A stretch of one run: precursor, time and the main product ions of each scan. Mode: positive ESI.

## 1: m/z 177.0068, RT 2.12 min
76.9971:5 77.9867:4 86.0032:30 86.9992:14 87.9905:6 94.9865:4 95.0090:100 96.0065:27 97.0037:11 99.9921:3 104.0143:63 105.0121:10 107.0014:3 108.9929:7 116.0063:26 117.0031:14 118.0000:9 125.0108:8 126.0090:4 146.0076:8 147.0040:5

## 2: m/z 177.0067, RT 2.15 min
76.9992:6 86.0032:36 86.9969:24 87.9931:3 95.0087:100 96.0045:32 97.0040:10 104.0143:40 105.0121:4 108.9921:5 116.0069:26 117.0038:20 118.0008:6 125.0113:10 126.0088:4 146.0078:3 147.0077:8

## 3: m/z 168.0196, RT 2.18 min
79.0185:9 84.9603:7 87.0176:9 88.0093:13 90.9847:7 91.9840:21 92.9947:12 100.0016:84 101.0027:34 101.9978:83 102.9689:24 103.0012:9 103.0407:8 105.0447:11 108.0168:88 109.0071:47 109.9935:12 110.0121:12 111.0029:23 117.0081:11 120.9802:11 123.9934:18 138.0195:100 138.9911:19 139.9975:10 151.9976:9 153.9607:9 155.0266:11

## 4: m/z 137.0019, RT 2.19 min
76.9996:7 77.9863:9 79.0236:4 86.0018:21 86.9922:87 87.9154:5 87.9284:4 87.9973:3 88.9184:4 95.0089:70 95.9983:100 96.9886:4 97.0026:12 102.9544:12 104.0157:61 105.0174:6 113.0203:4 116.0061:8 116.9953:9 120.9680:4 125.0136:9

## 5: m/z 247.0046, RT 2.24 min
90.9055:13 99.0039:4 108.9144:14 109.9759:4 123.0049:4 125.0008:20 125.9698:5 126.9221:8 140.9959:10 143.0120:39 143.9841:27 144.9378:4 153.8940:34 159.0072:100 160.0145:4 168.9171:47 168.9596:3 168.9928:12 171.9042:57 186.9283:64 187.0018:64 187.9333:4 189.9171:18 204.9380:6

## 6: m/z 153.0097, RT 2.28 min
74.9301:7 78.9972:11 79.0193:13 88.9650:5 90.9787:8 91.9803:4 97.0075:100 100.0075:6 101.0139:27 101.1320:7 104.9913:11 106.9746:19 108.9906:6 110.0183:12 114.0041:5 118.0172:14 122.9709:7 123.0026:5 126.9990:7 132.0158:5 133.0108:5 137.0189:4 138.9330:4 138.9973:9 140.9801:15 141.0140:20 141.9901:14 150.9670:8

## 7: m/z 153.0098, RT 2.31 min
74.9339:4 78.9961:43 79.0219:4 81.0002:4 84.0072:7 88.9887:7 90.9493:11 90.9782:7 92.9730:5 95.0119:4 97.0069:100 101.0118:4 104.9577:5 104.9942:21 108.9920:6 109.0104:17 110.0193:31 118.0194:9 120.9960:7 123.0108:19 123.9703:4 125.9559:8 132.0136:4 138.9992:19 140.9809:14 141.0152:39 141.9884:15 142.0105:4

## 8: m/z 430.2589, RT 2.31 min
73.0296:3 80.0441:11 81.0723:4 83.0515:4 94.0653:5 105.0694:5 117.0679:4 119.0840:5 123.1172:5 127.0376:3 129.0661:4 131.0870:5 132.9596:3 134.0658:2 146.1094:3 192.9611:4 193.0477:3 196.0389:2 229.0546:3 243.0619:2 291.9406:3 306.0344:2 308.9622:3 317.9492:3 333.0473:3 389.1469:2 415.1150:2 430.2618:100

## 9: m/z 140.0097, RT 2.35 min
78.9952:15 80.9870:4 88.0000:6 88.9944:11 90.9847:9 91.9690:4 97.0074:100 99.0030:43 100.9939:3 101.9940:4 104.9665:5 104.9950:4 106.9422:9 106.9641:4 107.9474:6 108.9687:5 108.9949:5 109.9627:4 110.0065:5 116.9984:5 117.0173:11 119.0130:4 122.9666:9 123.9632:5 124.9658:33 125.0065:6 127.9565:6

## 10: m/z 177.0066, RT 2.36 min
76.9974:5 77.9898:6 86.0035:31 86.9985:16 87.9970:5 95.0086:100 96.0068:24 97.0028:9 104.0132:37 105.0133:8 107.0018:4 108.9956:6 116.0064:29 117.0031:10 118.0005:13 118.9957:4 125.0111:12 126.0089:11 146.0079:7 147.0056:13

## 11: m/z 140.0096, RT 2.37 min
72.9688:13 78.9958:56 80.9906:48 88.9912:52 90.9884:9 92.9879:11 95.9628:5 96.9711:10 97.0069:100 97.9934:9 99.0030:46 99.0392:10 104.9583:6 109.0125:24 109.9780:20 110.0110:9 117.0121:11 118.0173:11 118.9948:7 119.0179:14 122.9852:8 124.9656:73 125.9601:12 127.9527:8 134.9625:7

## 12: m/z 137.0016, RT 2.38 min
76.9966:4 77.9880:25 86.0063:15 86.9925:85 87.9967:10 89.9800:4 95.0083:63 95.9985:100 102.9547:5 104.0141:32 107.0002:6 113.0479:3 116.0063:20 116.9955:6 118.9465:4 119.9200:5

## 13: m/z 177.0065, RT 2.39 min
76.9977:10 77.9884:4 78.9942:4 86.0030:25 86.9929:9 87.9979:4 95.0089:100 96.0057:20 97.0017:12 104.0140:47 105.0125:11 108.9953:5 116.0056:27 117.0042:13 118.0009:11 125.0116:11 126.0082:8 138.0008:3 146.0072:8 147.0066:12

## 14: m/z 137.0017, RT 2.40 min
74.0142:4 77.9877:32 78.9890:6 86.0034:21 86.9918:58 87.9965:14 95.0094:100 95.9989:90 97.0066:4 99.0062:4 102.9537:4 104.0147:37 105.0112:7 106.9981:4 107.9911:3 108.0097:5 116.0053:17 118.9992:4 121.9742:4 125.0115:5

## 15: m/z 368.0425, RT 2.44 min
73.0281:25 79.0213:100 86.0065:24 97.9952:21 138.0646:19 145.0913:15 168.0000:16 190.9692:20 201.0517:18 206.0013:18 242.0195:21 251.0191:51 252.0217:18 265.0080:19 269.0322:19 272.0193:99 284.9738:24 299.0339:19 302.9835:60 306.0104:14 309.0945:31 318.0275:31 320.9931:63 339.0066:16 348.9861:24 349.9990:34 353.9768:17 364.9738:33

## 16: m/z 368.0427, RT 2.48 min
73.0224:23 79.0196:72 95.0050:39 98.9734:33 105.0717:33 115.0310:30 116.0068:33 116.9855:28 125.0088:27 154.9839:23 161.1018:25 182.0718:26 188.9781:47 202.0768:21 242.0185:81 242.1232:21 243.0148:21 251.0279:64 269.0878:96 272.0205:100 279.0778:22 284.9771:31 292.0705:21 302.9863:59 307.0976:23 320.9924:45 337.1030:23 364.9747:22

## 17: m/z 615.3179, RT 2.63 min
71.0468:12 79.0206:100 80.0241:6 81.0167:10 83.0449:5 85.0280:18 125.0588:10 129.0544:18 131.0853:5 133.1027:11 145.1009:11 147.0794:7 159.1219:5 169.1031:5 173.1293:10 225.1622:5 325.2166:32 337.2165:48 343.2314:16 355.2267:53 356.2286:15 361.2378:8 373.2384:38 374.2464:10 391.2470:14 483.2797:11 519.2960:11 537.3157:5

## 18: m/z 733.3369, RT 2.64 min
121.0654:2 161.0626:1 168.0363:1 177.0126:1 177.0540:4 185.0533:1 220.0982:1 242.1381:1 247.0314:1 289.0450:1 307.1043:1 309.0839:1 314.1409:4 315.1410:1 344.1533:1 345.1181:6 346.1134:1 357.0846:1 375.6654:1 376.1615:2 377.1548:1 386.1060:1 387.1968:1 498.2476:1 542.2528:1 569.9507:1 636.0483:1 733.3456:100

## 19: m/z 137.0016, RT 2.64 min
72.9408:3 73.9813:7 74.0120:12 77.9873:5 78.9783:5 78.9953:7 82.0084:4 86.0039:36 86.9933:100 87.9257:5 87.9969:18 88.9586:8 95.0092:86 95.1308:8 95.9983:66 97.0007:6 97.9970:3 98.9825:4 101.9715:5 103.9266:5 104.0143:68 116.0056:11 116.9867:4 118.9508:4 120.9602:4 125.0117:13

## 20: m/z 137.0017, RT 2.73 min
70.9809:5 76.9869:4 77.9713:5 77.9870:33 79.0241:5 86.0021:24 86.9928:98 87.9246:5 87.9952:10 88.9941:4 92.0461:3 94.9080:3 95.0091:100 95.9987:71 97.0053:15 99.0074:7 102.9523:8 104.0124:27 107.0042:4 108.0159:3 116.0039:21

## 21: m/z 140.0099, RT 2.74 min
78.9954:65 80.9928:84 97.0074:66 97.9960:28 99.0019:100 115.0127:22 117.0153:15 124.9637:35 125.9618:33 126.9801:18 137.9464:15

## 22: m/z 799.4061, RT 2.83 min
95.0854:8 145.0995:8 155.0863:20 155.1074:9 159.1173:9 171.0777:14 173.0956:28 183.1171:13 185.0987:8 199.1108:12 201.1262:8 213.1652:7 221.1300:8 225.1257:8 249.1651:12 265.1591:8 267.1752:17 293.1953:11 393.2809:20 403.2660:25 404.2662:10 405.2776:11 421.2759:100 422.2795:31 439.2845:67 440.2909:17 457.2980:75 458.2999:15

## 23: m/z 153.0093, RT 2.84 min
74.9301:5 78.9954:12 88.9830:10 96.9852:12 97.0066:100 102.0194:9 102.9256:6 104.1433:4 104.9936:8 106.9287:11 108.9785:10 111.0402:15 118.0155:27 119.9072:6 120.0182:7 122.9644:34 123.0075:63 126.9972:7 132.0135:10 138.9684:10 138.9996:13 140.9778:30 141.0166:22 141.9870:5 142.9913:5 149.9419:7

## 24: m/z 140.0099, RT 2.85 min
71.9508:14 78.9955:7 80.9935:16 88.9950:10 97.0067:48 99.0033:100 99.1368:4 100.9904:9 110.0164:18 124.9655:9 124.9994:6 125.9741:7 127.9495:11

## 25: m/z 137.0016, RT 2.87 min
76.9953:10 77.9874:38 86.0037:22 86.9933:93 87.9271:7 87.9982:4 90.0014:3 93.0630:3 94.9755:4 94.9867:5 95.0090:100 95.9983:80 98.9848:3 99.0066:7 104.0144:57 108.0074:8 116.0031:12 120.9637:5 125.0100:10

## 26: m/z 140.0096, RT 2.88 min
78.9945:18 79.9573:11 80.9855:24 88.9885:38 97.0070:100 99.0033:96 104.9531:16 104.9745:17 106.0102:15 106.9555:52 108.9688:33 109.0051:26 109.9410:16 110.0077:19 117.0170:30 124.9636:47 125.9738:25

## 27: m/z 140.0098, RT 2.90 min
77.0183:16 78.9963:17 80.9925:38 88.9830:14 90.9861:11 97.0076:67 99.0032:100 104.9464:12 106.9584:6 108.9759:23 110.0109:21 111.0014:13 117.0107:40 119.0187:18 122.9744:19 124.9629:35 124.9982:9 136.9134:10

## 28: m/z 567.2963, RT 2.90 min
79.0203:27 107.0860:25 121.1033:24 123.0817:24 133.1027:34 155.0843:18 157.1029:20 159.1180:45 169.1036:18 175.1116:43 185.1318:21 211.1477:28 225.1291:19 227.1429:19 239.1454:18 251.1475:19 263.1428:21 299.1629:69 317.1725:89 318.1819:24 399.2332:31 417.2478:78 418.2512:19 427.2476:20 435.2551:100 453.2646:90 471.2755:64 472.2825:23

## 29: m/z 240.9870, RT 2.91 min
79.0253:9 84.9588:100 85.0772:8 85.9620:4 95.0127:5 97.0305:8 98.9759:9 101.9996:5 102.9713:21 103.0522:3 116.9550:5 131.0753:4 134.9811:4 138.9913:3 145.9879:5 162.9497:4 162.9755:17 165.9612:4 170.9992:11 179.8897:7 180.9823:56 184.9854:4 195.0006:6 198.9994:21 213.8680:5 220.0341:5

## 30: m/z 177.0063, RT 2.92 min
76.9978:8 86.0036:29 86.9934:8 87.9974:6 95.0092:100 96.0064:25 97.0060:4 104.0149:42 105.0116:13 108.0030:4 108.9972:5 116.0061:23 117.0029:10 118.0000:10 125.0115:4 126.0080:4 146.0069:4 147.0060:11

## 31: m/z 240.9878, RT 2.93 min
81.0666:7 84.9587:100 88.9396:4 102.0448:5 102.9693:21 103.0500:14 105.0437:10 130.0664:22 147.9457:7 151.9001:3 158.0584:13 162.9736:25 165.0741:4 180.9837:42 186.0523:21 198.0936:3 198.9910:13 223.1536:4

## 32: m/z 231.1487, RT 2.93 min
74.9298:72 77.0352:6 83.9737:6 104.0517:5 105.0478:5 105.9187:4 133.0170:4 137.9281:5 139.9976:5 143.0802:7 148.9915:10 152.9442:29 155.0637:4 159.0952:100 170.9609:26 171.0030:7 171.0960:12 187.1141:4 188.9661:45 191.9134:7 195.1195:8 204.0314:6 206.0544:5 206.9781:7 213.1031:6 213.1358:7 225.0415:7 231.1523:41

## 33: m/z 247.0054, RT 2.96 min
78.9963:4 79.0222:7 80.9909:6 90.9017:22 97.0100:4 99.0044:4 118.9098:3 120.9061:3 125.0030:30 127.9826:4 129.0397:4 140.9964:30 143.0119:45 143.9848:23 153.0676:4 153.8935:40 155.8926:4 159.0070:100 160.0050:4 168.9180:43 168.9945:26 171.9052:55 171.9763:3 173.9028:6 186.9274:80 187.0030:71 189.9144:21 204.9548:5

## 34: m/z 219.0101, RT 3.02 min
99.0044:9 110.9878:5 122.9862:3 125.9772:10 129.0563:3 131.0491:4 131.9928:5 134.9598:4 140.9951:18 143.9820:27 145.9784:3 152.9678:5 158.9536:10 159.0072:100 162.9895:3 178.9437:3 179.0182:5 201.0019:11 219.0112:7

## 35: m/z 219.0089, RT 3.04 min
72.9614:7 79.0200:10 97.0031:10 98.9991:18 102.9287:7 107.0603:10 117.9988:11 122.9817:10 125.9750:15 126.9339:10 131.0421:10 138.0112:7 140.9949:45 142.9821:7 143.9271:7 143.9881:68 144.9771:14 145.9810:27 148.9875:8 158.9499:33 159.0069:100 161.0031:20 168.9457:10 174.9557:7 176.9845:9 177.0164:9 200.9973:15 219.0108:33

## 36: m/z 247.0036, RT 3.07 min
90.9025:28 97.0077:6 108.9157:14 109.9786:7 118.9097:6 124.0872:4 125.0016:24 125.9717:7 140.9971:22 142.9791:5 143.0115:41 143.9830:42 144.0130:6 145.0118:4 153.8955:44 155.8885:4 159.0077:100 168.9162:32 168.9917:39 171.9055:62 171.9773:6 173.9101:7 186.9284:81 187.0028:61 189.8902:4 189.9144:15 204.9386:16 247.0049:4

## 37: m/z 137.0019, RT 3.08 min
73.9789:3 77.9868:28 78.9929:6 86.0021:20 86.9930:61 87.9302:5 88.0002:7 95.0088:100 95.9978:44 99.0054:4 104.0148:37 107.9885:3 116.0058:6 116.9966:9 125.0130:6

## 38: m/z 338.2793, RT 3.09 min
84.0437:2 97.0781:4 101.9488:11 116.0689:10 119.9588:14 123.0897:2 125.1051:7 135.0860:3 142.0869:11 152.1176:3 154.9644:4 155.9816:5 157.0962:4 166.1350:6 179.9628:3 181.9567:3 181.9770:5 197.9738:6 199.9728:4 214.0560:2 215.9845:13 217.9415:2 217.9810:5 226.1529:31 227.1598:5 259.9688:3 317.1178:2 338.2806:100

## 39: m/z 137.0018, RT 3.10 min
76.9981:10 77.9875:39 78.9844:4 86.0006:33 86.9921:100 87.9268:3 87.9918:7 91.9777:4 95.0077:77 95.9985:96 97.0048:5 99.0027:6 104.0144:39 107.9864:3 116.0071:12 125.0096:4

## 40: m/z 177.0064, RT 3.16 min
76.9978:9 77.9870:5 86.0026:36 86.9989:16 87.9954:8 91.0541:3 95.0088:100 96.0060:30 97.0053:8 104.0145:47 105.0117:13 107.0003:4 107.9990:3 108.9953:3 116.0066:10 117.0050:9 118.0001:5 125.0107:10 126.0085:7 147.0063:8

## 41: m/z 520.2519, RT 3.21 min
133.0964:20 147.0830:15 165.0586:21 167.0714:100 183.1183:18 187.0728:21 196.1276:16 210.1059:16 223.1343:23 225.1312:17 249.1681:25 291.1758:18 336.1815:18 359.1503:16 377.1940:29 378.2016:17 395.1594:21 398.2128:19 435.1845:16 436.1068:17 436.1864:17 443.1783:20 453.2062:27 454.7404:22 467.2151:44 471.2184:28 486.2209:30 520.2582:20

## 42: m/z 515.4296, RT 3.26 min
81.0712:11 93.0692:11 95.0852:61 105.0689:14 107.0850:43 109.1006:100 111.0813:12 119.0865:13 121.1013:38 123.1179:35 133.1017:31 135.1180:31 139.1132:12 147.1166:44 149.1335:50 159.1162:19 161.1330:36 165.1277:11 175.1486:19 191.1782:11 203.1803:51 217.1956:24 369.3126:14 407.3727:25 425.3773:64 426.3796:14 443.3892:24 461.4064:17

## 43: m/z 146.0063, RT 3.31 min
70.9569:82 74.9531:37 77.9887:61 78.0112:77 86.0062:49 86.9933:80 88.9133:44 89.9811:56 90.9489:54 92.9512:52 95.0107:45 96.0052:43 104.0146:100 105.9058:58 105.9591:33 106.9214:37 106.9745:55 107.9238:52 115.9816:93 116.0061:89 116.9146:83 116.9738:51 118.0602:42 119.9281:32 134.9205:44 135.9229:38

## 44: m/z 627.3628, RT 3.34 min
83.0472:6 140.1444:5 147.0561:5 173.0723:5 215.1190:16 232.1472:8 314.1876:100 315.1888:14

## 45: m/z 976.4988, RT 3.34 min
314.1836:5 328.1601:4 336.1687:28 337.1746:5 350.1519:13 351.1546:4 354.1801:100 355.1826:15 368.1578:17 649.3603:3

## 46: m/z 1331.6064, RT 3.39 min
328.1648:3 350.1486:92 351.1519:16 368.1593:100 369.1618:18 677.3090:15 678.3134:5

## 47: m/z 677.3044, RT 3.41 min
87.0395:6 95.0854:5 120.0404:5 152.9498:4 172.0404:4 173.0010:5 178.0769:5 216.0262:7 227.2035:5 282.2819:5 305.2387:5 315.1880:4 328.1641:14 329.1760:9 331.7166:5 350.1485:100 351.1574:22 358.1578:5 368.1607:48 389.2260:9 402.1353:7 405.1040:4 494.6743:5 498.4472:4 512.8438:4 513.7183:9 514.2451:4 559.0956:7

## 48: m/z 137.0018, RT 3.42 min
76.9975:11 77.9877:39 80.0135:3 86.0027:32 86.9927:85 87.9981:17 95.0088:100 95.9987:93 97.0018:7 104.0132:43 116.0076:11

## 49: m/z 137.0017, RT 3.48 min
70.9763:5 76.9948:6 77.0805:4 77.9841:20 78.9940:10 79.0211:3 86.0017:25 86.9920:64 88.0685:4 95.0080:100 95.9986:57 97.0043:6 99.0043:3 102.9530:11 104.0133:46 105.0018:4 108.0105:10 116.0061:14 125.0114:4 127.0036:4

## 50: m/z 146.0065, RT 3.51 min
76.9894:15 86.9926:56 88.9669:11 89.9896:6 90.9472:22 95.0077:100 95.9975:49 105.0012:13 106.9793:10 108.9641:14 116.0060:22 123.9492:6 135.9130:9

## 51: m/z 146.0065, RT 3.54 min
70.9550:6 72.9316:8 77.9856:6 82.0055:15 86.9890:35 90.9473:21 95.0087:79 95.9974:9 102.9509:22 104.0145:100 109.9900:16 116.0036:25 116.8557:9 116.9030:14 130.9377:8 134.0141:8 136.9206:15

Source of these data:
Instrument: Maxis II HD Bruker q-TOF
Preparation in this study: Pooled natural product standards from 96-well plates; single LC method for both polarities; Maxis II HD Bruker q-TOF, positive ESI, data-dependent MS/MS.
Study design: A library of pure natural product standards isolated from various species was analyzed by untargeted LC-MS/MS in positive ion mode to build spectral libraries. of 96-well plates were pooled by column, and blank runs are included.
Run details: run type: standard
Study: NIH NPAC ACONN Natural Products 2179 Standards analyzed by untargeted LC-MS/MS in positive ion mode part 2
